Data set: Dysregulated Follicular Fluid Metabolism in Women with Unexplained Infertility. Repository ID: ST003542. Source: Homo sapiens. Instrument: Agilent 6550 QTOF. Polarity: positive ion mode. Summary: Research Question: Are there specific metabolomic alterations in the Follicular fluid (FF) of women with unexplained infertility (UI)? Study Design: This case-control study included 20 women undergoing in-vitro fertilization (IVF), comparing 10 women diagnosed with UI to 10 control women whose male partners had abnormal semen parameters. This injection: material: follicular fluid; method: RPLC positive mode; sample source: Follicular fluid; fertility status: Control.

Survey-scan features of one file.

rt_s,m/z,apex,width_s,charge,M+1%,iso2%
1192,207.0979,4.0e2,37,-,-,-
1192,261.1443,3.5e2,14,-,-,-
1193,285.9235,6.7e2,127,-,-,-
1193,148.0397,6.6e2,66,-,-,-
1193,132.0753,6.2e2,78,-,-,-
1193,139.0156,5.1e2,77,-,-,-
1193,182.9858,4.9e2,13,-,-,-
1193,196.8583,3.6e2,14,-,-,-
1193,364.7200,3.3e2,9,-,-,-
1193,342.1362,3.3e2,21,-,-,-
1194,120.0876,7.2e2,9,-,-,-
1194,173.0567,6.8e2,10,-,-,-
1194,165.0510,6.7e2,34,-,-,-
1194,241.0077,5.7e2,21,-,-,-
1194,129.0672,4.5e2,12,-,-,-
1194,191.0798,4.2e2,17,-,-,-
1194,171.9806,4.2e2,4,-,-,-
1194,392.1145,3.8e2,20,-,-,-
1194,254.8212,3.6e2,15,-,-,-
1194,161.0392,3.5e2,11,-,-,-
1195,192.9371,6.3e2,30,-,-,-
1195,193.0441,5.1e2,18,-,-,-
1195,101.0581,4.9e2,22,-,-,-
1195,157.9732,3.4e2,12,-,-,-
1196,108.0523,8.3e2,8,-,-,-
1196,112.9973,6.8e2,7,-,-,-
1196,150.9829,4.3e2,11,-,-,-
1196,142.0846,3.9e2,33,-,-,-
1196,309.0295,3.5e2,17,-,-,-
1198,147.0434,1.2e3,54,-,-,-
1198,134.0636,5.1e2,10,-,-,-
1198,207.0776,4.6e2,23,-,-,-
1198,240.0821,4.3e2,22,-,-,-
1198,117.9539,4.0e2,16,-,-,-
1198,269.9161,4.0e2,14,-,-,-
1198,207.0966,3.3e2,14,-,-,-
1201,123.0174,4.4e2,58,-,-,-
1201,100.0494,4.2e2,29,-,-,-
1201,129.9327,3.6e2,11,-,-,-
1202,126.0586,5.5e2,10,-,-,-
1202,191.9166,4.8e2,33,-,-,-
1202,170.0469,4.6e2,26,-,-,-
1202,301.1396,4.4e2,13,-,-,-
1202,245.1008,4.1e2,19,-,-,-
1202,145.1004,3.8e2,10,-,-,-
1202,200.0924,3.8e2,23,-,-,-
1203,231.0518,6.1e2,88,-,-,-
1203,103.0530,5.7e2,107,-,-,-
1203,241.9532,5.5e2,9,-,-,-
1203,221.1120,4.8e2,46,-,-,-
1203,101.0263,4.1e2,9,-,-,-
1204,185.0406,5.6e2,24,-,-,-
1204,155.1058,4.7e2,18,-,-,-
1204,189.9436,4.6e2,25,-,-,-
1204,105.9523,3.7e2,15,-,-,-
1204,193.0810,3.7e2,36,-,-,-
1204,193.1549,3.5e2,13,-,-,-
1205,125.0945,7.5e2,17,-,-,-
1205,215.0883,5.9e2,13,-,-,-
1205,146.9769,4.8e2,21,-,-,-
1205,236.0639,3.6e2,14,-,-,-
1206,164.0511,8.3e2,78,-,-,-
1206,125.0685,6.3e2,14,-,-,-
1206,225.1097,4.2e2,32,-,-,-
1206,256.9710,4.1e2,50,-,-,-
1206,197.0302,3.9e2,10,-,-,-
1206,247.1401,3.3e2,10,-,-,-
1206,242.0450,3.3e2,7,-,-,-
1207,157.0701,1.1e3,30,-,-,-
1207,147.0522,8.7e2,13,-,-,-
1207,155.0684,7.8e2,21,-,-,-
1207,160.0162,3.9e2,10,-,-,-
1207,171.9799,3.8e2,10,-,-,-
1207,306.9858,3.5e2,11,-,-,-
1207,227.1273,3.4e2,14,-,-,-
1208,128.9821,6.5e2,80,-,-,-
1208,148.0415,5.5e2,12,-,-,-
1208,162.0730,4.8e2,12,-,-,-
1208,230.0861,4.3e2,11,-,-,-
1208,156.0999,3.6e2,8,-,-,-
1208,196.8625,3.3e2,7,-,-,-
1210,114.0530,6.1e2,12,-,-,-
1210,237.1097,5.4e2,34,-,-,-
1213,166.0489,5.7e2,12,-,-,-
1213,238.0563,5.3e2,15,-,-,-
1213,285.9242,4.6e2,9,-,-,-
1213,360.7001,4.5e2,43,-,-,-
1213,175.9947,4.0e2,17,-,-,-
1213,160.0947,3.3e2,10,-,-,-
1214,119.0580,1.1e3,11,-,-,-
1214,241.0107,6.7e2,33,-,-,-
1214,245.9193,5.6e2,57,-,-,-
1214,146.0900,5.2e2,21,-,-,-
1214,142.9587,4.3e2,36,-,-,-
1214,150.9806,4.2e2,11,-,-,-
1214,362.1776,4.1e2,19,-,-,-
1214,326.2917,4.1e2,33,-,-,-
1214,198.8585,3.8e2,10,-,-,-
1214,100.9418,3.4e2,15,-,-,-
1215,195.0838,6.1e2,29,-,-,-
